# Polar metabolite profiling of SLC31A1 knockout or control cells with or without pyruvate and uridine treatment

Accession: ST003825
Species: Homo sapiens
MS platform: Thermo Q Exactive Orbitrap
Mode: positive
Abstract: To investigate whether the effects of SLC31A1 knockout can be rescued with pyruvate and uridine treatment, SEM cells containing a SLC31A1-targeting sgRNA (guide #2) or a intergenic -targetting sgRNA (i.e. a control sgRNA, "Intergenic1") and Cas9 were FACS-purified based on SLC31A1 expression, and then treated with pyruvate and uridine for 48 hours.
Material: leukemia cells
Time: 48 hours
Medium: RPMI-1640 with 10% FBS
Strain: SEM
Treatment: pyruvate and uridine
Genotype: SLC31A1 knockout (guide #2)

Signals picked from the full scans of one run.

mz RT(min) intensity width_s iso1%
160.890 18.54 3.8e4 11 -
672.695 18.54 3.4e4 15 -
614.753 18.54 2.8e4 9 -
880.673 18.54 2.8e4 12 -
399.249 18.57 4.2e4 108 -
170.117 18.57 3.6e4 101 -
128.034 18.57 3.4e4 67 -
151.096 18.59 5.3e4 101 -
88.112 18.59 4.1e4 43 -
135.102 18.59 2.9e4 104 -
158.165 18.62 8.8e4 111 -
222.917 18.62 4.7e4 38 -
176.092 18.64 3.4e4 84 -
752.715 18.64 3.0e4 46 -
195.123 18.67 9.4e4 114 -
208.154 18.67 4.4e4 102 -
86.060 18.67 4.2e4 105 -
144.982 18.69 8.5e4 113 -
213.160 18.69 5.9e4 110 -
832.755 18.69 3.0e4 40 -
150.055 18.69 2.8e4 87 -
128.949 18.72 8.1e4 29 -
128.993 18.72 3.7e4 11 -
159.186 18.72 2.9e4 98 -
128.949 18.74 8.7e4 22 -
239.148 18.74 5.0e4 99 -
916.738 18.74 3.4e4 28 -
710.815 18.74 2.9e4 28 -
129.138 18.77 4.3e5 81 -
159.149 18.77 6.1e4 114 -
182.165 18.77 5.2e4 110 -
186.196 18.77 4.7e4 108 -
313.143 18.77 4.3e4 102 -
854.733 18.77 4.3e4 36 -
358.917 18.77 3.2e4 23 -
195.076 18.77 2.8e4 76 -
98.096 18.77 2.8e4 89 -
102.055 18.80 2.8e5 83 -
670.800 18.80 8.0e4 34 -
162.055 18.80 5.5e4 107 -
652.765 18.80 4.1e4 31 -
954.687 18.80 3.3e4 26 -
814.718 18.80 3.1e4 28 -
184.074 18.80 3.1e4 86 -
119.090 18.80 2.7e4 83 -
226.180 18.85 1.1e5 107 -
922.746 18.85 3.0e4 26 -
546.804 18.87 5.3e4 34 -
732.799 18.87 4.8e4 33 -
632.843 18.87 4.6e4 31 -
816.781 18.87 2.9e4 26 -
502.812 18.90 1.3e5 37 -
486.864 18.90 6.3e4 34 -
608.775 18.90 5.0e4 26 -
314.902 18.90 4.5e4 30 -
714.762 18.90 4.1e4 34 -
548.866 18.90 3.7e4 31 -
436.839 18.90 3.6e4 33 -
114.055 18.90 3.5e4 84 -
185.092 18.93 1.4e5 117 -
424.863 18.93 1.1e5 28 -
608.802 18.93 6.6e4 33 -
692.778 18.93 6.4e4 33 -
754.776 18.93 3.9e4 30 -
938.720 18.93 3.8e4 36 -
654.826 18.93 3.6e4 26 -
716.824 18.93 3.0e4 28 -
530.829 18.95 4.0e4 28 -
177.066 18.95 3.4e4 87 -
900.761 18.95 3.3e4 26 -
309.226 18.95 2.9e4 84 -
676.804 18.98 3.7e4 26 -
736.746 18.98 3.5e4 28 -
592.801 18.98 3.1e4 19 -
838.757 18.98 3.1e4 23 -
380.873 19.00 3.1e5 31 -
446.845 19.00 2.0e5 28 -
568.782 19.00 1.3e5 33 -
402.881 19.00 1.1e5 34 -
486.838 19.00 9.2e4 26 -
552.811 19.00 9.0e4 23 -
570.844 19.00 5.7e4 28 -
674.741 19.00 5.0e4 31 -
508.846 19.00 4.5e4 33 -
658.772 19.00 3.4e4 16 -
698.787 19.00 3.1e4 23 -
206.943 19.00 2.9e4 40 -
592.827 19.03 3.7e4 26 -
168.085 19.03 3.3e4 86 -
636.790 19.03 3.2e4 23 -
160.016 19.03 2.9e4 54 -
798.744 19.03 2.8e4 33 -
286.928 19.05 3.6e4 37 -
190.107 19.13 4.2e4 108 -
484.894 19.13 3.8e4 48 -
302.901 19.16 3.1e4 50 -
175.090 19.24 4.4e4 108 -
292.908 19.24 3.7e4 80 -
374.852 19.24 2.9e4 50 -
129.066 19.26 3.0e4 102 -
366.820 19.26 2.8e4 30 -
152.047 19.37 1.5e5 120 -
324.856 19.42 3.0e4 44 -
510.741 19.42 2.8e4 28 -
308.881 19.45 4.5e4 53 -
242.910 19.60 4.9e4 48 -
234.923 19.60 3.5e4 41 -
119.040 19.63 7.7e4 56 -
129.139 19.65 3.1e5 45 -
244.190 19.68 8.8e4 99 18
394.846 19.68 3.6e4 28 -
312.899 19.73 6.3e4 31 -
125.038 19.73 3.3e4 66 -
185.165 19.73 3.1e4 89 -
102.013 19.73 3.0e4 70 -
234.077 19.73 2.9e4 31 -
378.871 19.76 6.6e4 33 -
400.855 19.78 3.3e4 33 -
164.930 19.78 3.1e4 30 -
179.061 19.81 1.3e5 64 -
130.050 19.81 1.2e5 117 -
454.814 19.81 2.9e4 23 -
182.077 19.84 1.6e5 64 -
202.918 19.84 6.6e4 42 -
226.936 19.84 4.7e4 69 -
300.896 19.84 3.1e4 33 -
118.086 19.86 2.8e5 25 -
221.017 19.86 8.0e4 36 -
153.066 19.86 4.0e4 98 -
141.051 19.86 3.9e4 69 -
378.899 19.86 3.1e4 19 -
123.040 19.89 1.8e5 76 -
139.018 19.91 6.6e4 70 -
298.993 19.91 2.8e4 20 -
143.040 19.94 2.7e5 67 6
315.969 19.94 8.8e4 20 -
438.838 19.94 6.2e4 22 23
239.027 19.94 6.1e4 41 -
166.064 19.94 5.0e4 86 -
219.983 19.94 4.3e4 50 -
165.068 19.94 3.7e4 44 -
257.038 19.94 3.3e4 28 -
161.050 19.97 2.9e5 64 -
374.902 19.97 1.6e5 17 15
218.949 19.97 7.3e4 52 -
273.960 19.97 6.3e4 17 -
393.946 19.97 5.2e4 17 -
362.897 19.97 5.2e4 30 -
422.863 19.97 4.3e4 17 -
188.176 19.97 4.3e4 16 -
294.227 19.97 3.0e4 76 -
460.821 19.97 2.8e4 30 -
82.014 19.97 2.8e4 56 -
